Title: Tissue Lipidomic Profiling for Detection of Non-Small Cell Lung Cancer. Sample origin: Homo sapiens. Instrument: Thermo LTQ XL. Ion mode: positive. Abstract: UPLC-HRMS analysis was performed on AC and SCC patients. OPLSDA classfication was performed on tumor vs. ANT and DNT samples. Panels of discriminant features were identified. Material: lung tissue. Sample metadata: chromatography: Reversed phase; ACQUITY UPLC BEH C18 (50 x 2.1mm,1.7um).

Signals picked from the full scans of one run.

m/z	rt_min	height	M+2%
784.5839	11.10	1.3e7	-
761.5882	11.12	5.5e7	-
644.5971	11.12	1.3e7	-
811.6045	11.16	1.9e7	-
838.6867	11.16	1.2e7	-
734.5691	11.27	1.8e8	-
760.5847	11.27	1.2e8	-
786.5999	11.27	8.0e7	-
716.5581	11.27	1.8e7	-
772.5839	11.29	3.1e7	-
605.5494	11.31	3.1e7	-
746.5699	11.33	7.9e8	12
735.5724	11.37	8.0e7	-
824.6516	11.37	2.7e7	12
121.1225	11.37	1.4e7	-
606.5527	11.39	1.3e7	-
844.6054	11.45	6.3e7	16
761.6521	11.47	8.9e7	14
818.5899	11.52	7.9e7	-
799.6683	11.54	2.1e8	15
746.6044	11.54	4.9e7	-
813.6833	11.62	1.8e8	15
772.6207	11.66	3.5e7	-
776.6154	11.66	2.2e7	13
831.6944	11.72	2.2e8	16
773.6530	11.78	1.5e8	13
780.5899	11.83	1.8e8	14
825.6845	11.83	3.8e7	16
802.6312	11.85	2.3e7	16
806.6817	11.85	1.8e7	-
758.2212	11.89	2.6e7	58
805.6785	11.91	3.4e7	-
866.6625	11.91	1.4e7	-
748.6211	12.01	2.7e8	12
850.6675	12.03	2.3e7	-
829.6787	12.15	9.2e7	-
645.5449	12.17	2.5e7	-
774.6331	12.21	6.7e7	13
667.5267	12.21	4.9e7	-
824.6519	12.21	3.5e7	-
662.5716	12.23	3.1e8	12
341.3048	12.23	2.7e7	-
688.5868	12.24	1.3e7	17
668.5301	12.26	2.3e7	-
683.5007	12.26	1.3e7	-
612.5560	12.32	1.8e7	-
617.5112	12.32	1.5e7	-
804.6670	12.38	1.3e7	-
876.6834	12.40	5.1e7	16
803.6638	12.44	2.5e7	-
806.6054	12.54	1.4e7	18
704.5580	12.56	3.0e7	12
121.1225	12.64	1.7e7	-
826.6637	12.66	1.5e7	-
730.5743	12.76	2.3e8	12
338.3415	12.76	2.8e7	-
643.5268	12.81	2.3e7	-
638.5714	12.83	5.4e7	14
756.5894	12.85	1.4e7	13
121.1225	12.87	1.5e7	-
852.6826	12.87	1.3e7	16
835.6653	12.91	3.4e7	15
817.6958	13.05	1.2e7	-
813.7644	13.07	1.6e7	-
813.6846	13.14	2.6e9	-
813.7473	13.22	1.4e7	-
790.6308	13.24	4.2e7	14
787.6694	13.30	1.7e9	-
594.5817	13.30	2.1e7	-
839.6993	13.32	1.3e8	-
816.6469	13.32	2.3e7	15
576.5712	13.34	1.2e7	-
646.6128	13.37	1.4e8	-
628.6022	13.37	6.9e7	-
647.4584	13.39	1.2e8	12
620.5973	13.39	4.0e7	13
602.5867	13.39	2.4e7	-
842.6625	13.45	1.2e7	16
734.5689	13.47	5.4e7	11
760.5845	13.47	4.2e7	-
810.6816	13.47	3.8e7	-
786.6001	13.47	3.0e7	-
800.6167	13.47	2.6e7	15
748.6207	13.47	1.3e7	12
774.6008	13.49	3.9e7	15
662.5712	13.49	1.5e7	-
815.6980	13.51	6.0e8	14
784.6658	13.51	3.9e7	13
872.6367	13.51	3.6e7	17
787.6043	13.53	1.3e7	-
789.6826	13.55	3.0e8	13
846.6213	13.55	1.5e8	14
827.6996	13.57	2.1e8	16
690.6026	13.57	1.9e7	14
666.6391	13.59	2.1e7	12
801.6851	13.62	1.1e9	14
832.2399	13.62	1.5e7	63
833.7095	13.64	8.5e7	17
878.6989	13.64	6.9e7	16
776.6519	13.66	2.5e7	17
852.6831	13.68	4.0e7	-
634.6129	13.68	3.5e7	11
616.6023	13.68	1.9e7	12
904.7144	13.68	1.2e7	18
831.6938	13.72	7.3e7	-
834.6367	13.72	1.6e7	-
605.5499	13.72	1.3e7	9
640.5871	13.74	4.5e7	11
854.6981	13.74	4.2e7	15
790.5593	13.74	2.6e7	15
811.6671	13.74	2.4e7	-
338.3415	13.74	1.4e7	-
788.6163	13.76	6.1e7	-
762.5997	13.76	3.1e7	11
758.6051	13.76	3.0e7	-
663.4532	13.76	2.6e7	10
808.6208	13.76	2.2e7	-
784.6210	13.76	1.8e7	-
752.5586	13.76	1.5e7	17
1136.8028	13.78	3.3e7	26
798.6813	13.78	1.2e7	-
844.6780	13.80	3.0e7	14
841.7151	13.82	4.1e8	16
870.6934	13.82	2.6e7	12
670.6102	13.82	2.0e7	-
706.6816	13.82	1.4e7	-
818.6628	13.82	1.3e7	21
648.6286	13.84	6.1e8	-
630.6179	13.84	3.2e8	-
815.7000	13.87	3.7e9	14
816.7660	13.87	1.3e7	-
184.0732	13.91	6.1e7	-
622.6128	13.93	1.7e8	10
604.6023	13.93	1.0e8	9
674.6438	13.93	2.0e7	-
837.6816	13.95	2.4e7	-
815.7619	13.99	2.5e7	-
828.6462	13.99	1.2e7	-
802.6305	14.01	3.6e7	13
874.6524	14.03	7.6e7	16
812.6980	14.03	6.9e7	-
794.6860	14.03	1.7e7	14
650.6395	14.05	8.5e7	11
818.7175	14.07	1.8e8	5
624.6289	14.10	2.9e7	9
369.3514	14.10	2.3e7	6
644.6336	14.10	1.2e7	13
829.7156	14.12	2.7e8	13
662.6441	14.12	2.3e7	14
856.7137	14.12	2.1e7	17
804.6826	14.14	2.3e7	15
636.6288	14.16	1.8e8	11
618.6182	14.16	1.0e8	10
880.7147	14.16	3.6e7	28
668.6547	14.16	1.6e7	11
658.6104	14.18	1.2e7	11
670.6103	14.22	1.7e7	-
634.6494	14.28	2.3e7	11
898.7250	14.28	1.6e7	18
872.7095	14.30	3.9e7	18
846.6938	14.30	2.9e7	15
790.5590	14.30	2.2e7	-
812.6534	14.30	1.3e7	-
676.6599	14.34	8.6e7	12
658.6492	14.34	4.1e7	11
843.7311	14.36	2.6e8	16
650.6451	14.39	1.4e9	11
632.6346	14.39	8.3e8	11
708.6973	14.39	2.3e7	14
264.2684	14.39	1.9e7	-
614.6229	14.39	1.3e7	16
688.6001	14.39	1.2e7	17
830.6626	14.43	5.4e7	15
672.6260	14.43	5.2e7	-
962.7564	14.45	1.4e7	22
653.6636	14.55	5.2e7	4
832.7148	14.59	1.7e7	15
664.6600	14.61	7.5e7	13
646.6495	14.61	4.2e7	11
1006.7835	14.62	1.2e7	29
636.6655	14.72	1.7e7	13
874.7249	14.72	1.6e7	19
103.1122	14.72	1.2e7	-
678.6757	14.82	7.7e7	12
660.6650	14.82	3.8e7	13
990.7880	14.82	1.7e7	21
700.6573	14.82	1.3e7	12
880.7180	14.93	3.0e8	22
863.6911	14.93	1.1e8	22
885.6727	14.93	3.9e7	23
197.0808	14.93	2.6e7	-
921.7428	14.93	1.8e7	-
894.7551	14.95	8.5e7	-
899.7093	14.95	1.3e7	17
984.8000	14.97	1.3e7	28
944.7697	14.99	2.4e7	-
623.5031	14.99	1.4e7	9
868.7386	15.03	2.1e7	-
599.5036	15.07	1.5e8	10
429.3727	15.09	1.6e7	7
920.7697	15.11	5.6e7	-
792.7073	15.11	1.3e7	-
818.7226	15.13	2.3e7	16
122.0814	15.13	1.5e7	-
844.7384	15.17	6.3e7	18
896.7707	15.23	3.7e8	-
901.7250	15.23	2.1e7	-
870.7546	15.25	1.8e8	-
946.7853	15.29	3.3e7	-
122.0814	15.29	1.7e7	-
601.5191	15.31	3.1e7	10
122.0814	15.36	1.9e7	-
922.7854	15.40	1.2e8	-
794.7227	15.44	1.3e7	18
851.7090	15.44	1.2e7	21
846.7542	15.46	2.0e8	19
820.7383	15.46	5.8e7	17
872.7708	15.50	9.2e8	20
898.7858	15.50	6.0e8	22
939.8119	15.50	1.3e7	-
940.8280	15.50	1.2e7	20
877.7248	15.52	4.3e7	-
903.7403	15.52	3.0e7	-
690.6177	15.52	2.9e7	15
913.7968	15.52	2.0e7	-
893.6988	15.52	1.8e7	21
919.7140	15.52	1.2e7	-
948.7999	15.62	2.7e7	-
950.8151	15.64	2.4e7	-
860.7694	15.64	2.3e7	19
886.7850	15.64	2.1e7	-
924.8007	15.67	8.7e7	-
122.0813	15.67	2.1e7	-
664.4565	15.67	1.3e7	-
103.1122	15.69	1.4e7	-
369.3517	15.71	3.1e8	4
666.6179	15.71	8.5e7	13
822.7539	15.75	5.1e7	-
853.7248	15.75	1.3e7	-
879.7405	15.77	5.6e7	-
905.7557	15.77	3.2e7	-
100.0877	15.77	2.2e7	-
601.5190	15.77	2.0e7	-
874.7867	15.79	1.2e9	19
900.8015	15.79	6.1e8	22
848.7699	15.79	2.6e8	19
915.8125	15.79	2.0e7	-
100.1993	15.79	1.5e7	-
575.5030	15.79	1.3e7	-
921.7297	15.79	1.2e7	-
941.8273	15.79	1.2e7	-
895.7148	15.81	2.0e7	-
103.1122	15.85	1.3e7	-
888.8007	15.92	3.0e7	-
862.7853	15.92	2.3e7	-
952.8316	15.92	2.3e7	-
926.8161	15.98	8.2e7	-
603.5343	16.04	1.8e7	-
100.3116	16.04	1.6e7	-
917.8290	16.04	1.4e7	-
876.8017	16.06	7.2e8	20
902.8168	16.06	4.6e8	20
850.7853	16.06	2.3e8	19
369.3513	16.06	1.1e8	4
881.7560	16.06	4.4e7	-
928.8299	16.06	3.8e7	-
907.7712	16.06	2.9e7	-
577.5186	16.06	2.1e7	14
897.7299	16.06	1.5e7	25
855.7406	16.06	1.3e7	-
824.7696	16.10	9.5e7	18
890.8164	16.20	1.7e7	-
904.8324	16.33	1.7e8	22
878.8164	16.33	1.1e8	19
930.8475	16.33	3.1e7	25
909.7871	16.33	1.9e7	22
883.7710	16.35	1.3e7	18
852.8012	16.37	9.2e7	19
857.7570	16.39	1.3e7	18
906.8474	16.60	1.9e7	23
880.8325	16.62	4.1e7	20
